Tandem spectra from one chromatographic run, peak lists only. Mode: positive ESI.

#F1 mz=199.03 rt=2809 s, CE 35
Top (60-100%)	157.77
High (25-60%)	181.04
Mid (5-25%)	80.82, 82.93, 96.92, 99.99, 128.11, 163.00
Low (0-5%)	74.14, 95.08, 98.01, 107.18, 108.80, 112.13, 114.04, 115.20, 139.02, 140.96

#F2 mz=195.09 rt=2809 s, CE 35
Top (60-100%)	138.03
High (25-60%)	153.90
Mid (5-25%)	88.82, 132.97, 177.23, 185.11
Low (0-5%)	151.14

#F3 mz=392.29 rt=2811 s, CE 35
Top (60-100%)	149.10
High (25-60%)	278.79
Mid (5-25%)	149.98, 167.13, 168.01, 237.24, 260.83, 280.01, 313.19, 329.06, 351.33, 357.18, 374.13
Low (0-5%)	185.04, 187.26, 189.17, 206.96, 261.54, 289.19, 360.80, 375.28

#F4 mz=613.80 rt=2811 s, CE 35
Top (60-100%)	516.88, 584.26

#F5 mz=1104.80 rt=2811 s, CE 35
Top (60-100%)	430.86

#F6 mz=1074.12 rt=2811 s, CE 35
Top (60-100%)	954.49

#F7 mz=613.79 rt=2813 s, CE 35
Top (60-100%)	415.43, 567.90
Mid (5-25%)	551.49, 555.17

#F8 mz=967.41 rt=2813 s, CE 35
Top (60-100%)	947.81
High (25-60%)	826.62, 948.58
Mid (5-25%)	283.99, 493.34, 657.42, 897.87, 951.08, 967.49
Low (0-5%)	417.73

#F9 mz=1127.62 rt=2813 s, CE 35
Top (60-100%)	703.14

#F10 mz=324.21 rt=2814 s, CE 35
Top (60-100%)	268.17

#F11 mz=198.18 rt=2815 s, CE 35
Top (60-100%)	97.02, 107.03, 180.13
High (25-60%)	81.01, 92.95, 111.03, 114.12, 120.93, 125.09
Mid (5-25%)	66.71, 70.82, 73.79, 83.23, 95.15, 99.85, 139.43, 152.96, 154.49, 161.91, 170.35

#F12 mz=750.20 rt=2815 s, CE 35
Top (60-100%)	616.84
High (25-60%)	267.42, 732.41
Mid (5-25%)	540.21, 681.51, 705.01

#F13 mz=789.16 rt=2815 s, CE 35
Top (60-100%)	373.01, 747.81, 772.87
High (25-60%)	351.00, 655.19, 742.01, 752.49

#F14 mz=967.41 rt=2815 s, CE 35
Top (60-100%)	721.26
High (25-60%)	855.78, 951.18

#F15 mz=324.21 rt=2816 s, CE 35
Top (60-100%)	268.15

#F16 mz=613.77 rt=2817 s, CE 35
Top (60-100%)	553.21, 595.09
High (25-60%)	316.18, 486.57, 565.67
Mid (5-25%)	415.50, 594.37, 596.37

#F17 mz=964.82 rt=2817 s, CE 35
Top (60-100%)	277.56, 651.57, 902.50
High (25-60%)	697.01, 825.10

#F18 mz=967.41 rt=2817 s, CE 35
Top (60-100%)	904.94

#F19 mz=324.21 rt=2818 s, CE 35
Top (60-100%)	268.22
Low (0-5%)	212.20

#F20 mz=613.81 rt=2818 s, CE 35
Top (60-100%)	613.80

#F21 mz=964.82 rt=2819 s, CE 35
Top (60-100%)	603.57
High (25-60%)	843.98

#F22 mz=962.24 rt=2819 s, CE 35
Top (60-100%)	901.66

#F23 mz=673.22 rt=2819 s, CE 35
Top (60-100%)	643.89
High (25-60%)	459.28, 627.72, 655.74

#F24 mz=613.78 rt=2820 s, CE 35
Top (60-100%)	449.04, 594.91
High (25-60%)	279.09, 423.20, 597.13
Mid (5-25%)	568.72

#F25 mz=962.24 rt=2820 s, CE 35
Top (60-100%)	914.49, 916.01, 923.77, 962.30
High (25-60%)	943.82

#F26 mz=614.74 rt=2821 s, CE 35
Top (60-100%)	596.08, 597.66
High (25-60%)	365.34
Mid (5-25%)	532.95

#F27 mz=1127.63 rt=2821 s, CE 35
Top (60-100%)	469.47

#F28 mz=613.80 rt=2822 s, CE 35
Top (60-100%)	454.92, 559.79
High (25-60%)	427.20, 611.96

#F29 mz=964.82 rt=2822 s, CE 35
Top (60-100%)	842.58
High (25-60%)	384.83, 505.50

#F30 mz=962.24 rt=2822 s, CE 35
Top (60-100%)	923.50, 941.99

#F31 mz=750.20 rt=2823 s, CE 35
Top (60-100%)	228.47, 329.30
High (25-60%)	689.93

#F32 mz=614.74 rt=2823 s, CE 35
Top (60-100%)	549.14, 587.26
High (25-60%)	483.10, 586.60
Mid (5-25%)	444.34, 480.57, 556.87, 572.99, 596.70, 599.93

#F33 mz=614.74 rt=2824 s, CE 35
Top (60-100%)	577.65
High (25-60%)	195.74, 555.32
Mid (5-25%)	595.61

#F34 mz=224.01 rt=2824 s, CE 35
Top (60-100%)	183.02
Mid (5-25%)	178.05, 207.10

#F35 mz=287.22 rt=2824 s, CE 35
Top (60-100%)	268.99
Mid (5-25%)	142.07, 185.22, 189.12, 198.84, 226.98, 241.03, 246.00, 266.15
Low (0-5%)	115.03, 162.70, 191.01, 207.38, 214.85, 229.26, 237.15, 249.12, 251.25, 263.76

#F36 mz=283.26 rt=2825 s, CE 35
Top (60-100%)	265.20
Mid (5-25%)	120.86, 133.01, 149.04, 161.07, 169.03, 196.11, 213.13, 227.08, 247.28
Low (0-5%)	94.94, 114.93, 134.94, 155.10, 177.11, 182.02, 185.02, 197.30, 199.08, 203.31, 204.94, 211.19, 223.21, 237.45, 239.27, 241.96, 266.09, 273.07

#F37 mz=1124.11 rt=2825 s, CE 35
Top (60-100%)	1011.60, 1124.39
High (25-60%)	681.23, 880.15, 897.82

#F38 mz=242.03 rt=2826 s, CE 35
Top (60-100%)	200.93
Mid (5-25%)	221.20, 224.15
Low (0-5%)	182.13

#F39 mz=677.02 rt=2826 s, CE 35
Top (60-100%)	658.35
High (25-60%)	578.98

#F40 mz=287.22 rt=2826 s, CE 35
Top (60-100%)	246.02, 266.23
High (25-60%)	268.43, 269.21
Mid (5-25%)	149.03, 165.30, 182.16, 199.84, 200.96, 231.29, 241.14, 251.06, 256.16, 259.05

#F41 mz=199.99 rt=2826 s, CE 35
Top (60-100%)	158.87
Mid (5-25%)	96.93, 182.13
Low (0-5%)	72.08, 91.79, 129.11, 176.85

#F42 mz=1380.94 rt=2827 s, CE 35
Top (60-100%)	1219.89, 1226.44, 1299.20, 1353.12

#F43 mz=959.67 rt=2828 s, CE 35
Top (60-100%)	672.29
High (25-60%)	772.27

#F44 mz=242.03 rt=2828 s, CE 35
Top (60-100%)	200.90
Mid (5-25%)	122.73, 171.19, 200.15, 223.30
Low (0-5%)	183.64, 198.11

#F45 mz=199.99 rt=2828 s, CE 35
Top (60-100%)	158.91
Low (0-5%)	84.11

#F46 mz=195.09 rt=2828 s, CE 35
Top (60-100%)	138.03
High (25-60%)	153.96
Mid (5-25%)	109.07, 110.85, 148.64, 176.97

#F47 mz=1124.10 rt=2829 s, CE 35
Top (60-100%)	878.93, 1057.65, 1078.27
High (25-60%)	315.83, 591.48, 889.68, 1110.36

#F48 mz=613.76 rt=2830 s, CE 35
Top (60-100%)	265.38, 297.32, 511.70, 567.59
High (25-60%)	249.92, 372.53, 517.15, 598.58

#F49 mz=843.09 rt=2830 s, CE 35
Top (60-100%)	810.48
High (25-60%)	715.34

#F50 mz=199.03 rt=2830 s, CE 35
Top (60-100%)	181.08
High (25-60%)	100.12, 157.94
Mid (5-25%)	57.82, 81.01, 86.16, 93.10, 94.95, 95.78, 96.90, 110.79, 114.11, 121.04, 124.95, 127.01, 128.09, 129.09, 135.06, 138.91, 153.11, 155.05, 157.21, 163.26, 170.79, 199.19
Low (0-5%)	99.13, 123.83, 141.69

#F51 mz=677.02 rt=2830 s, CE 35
Top (60-100%)	641.21

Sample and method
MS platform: LTQ-FT (Thermo Fisher Scientific)
This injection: blank or medium control
Dataset: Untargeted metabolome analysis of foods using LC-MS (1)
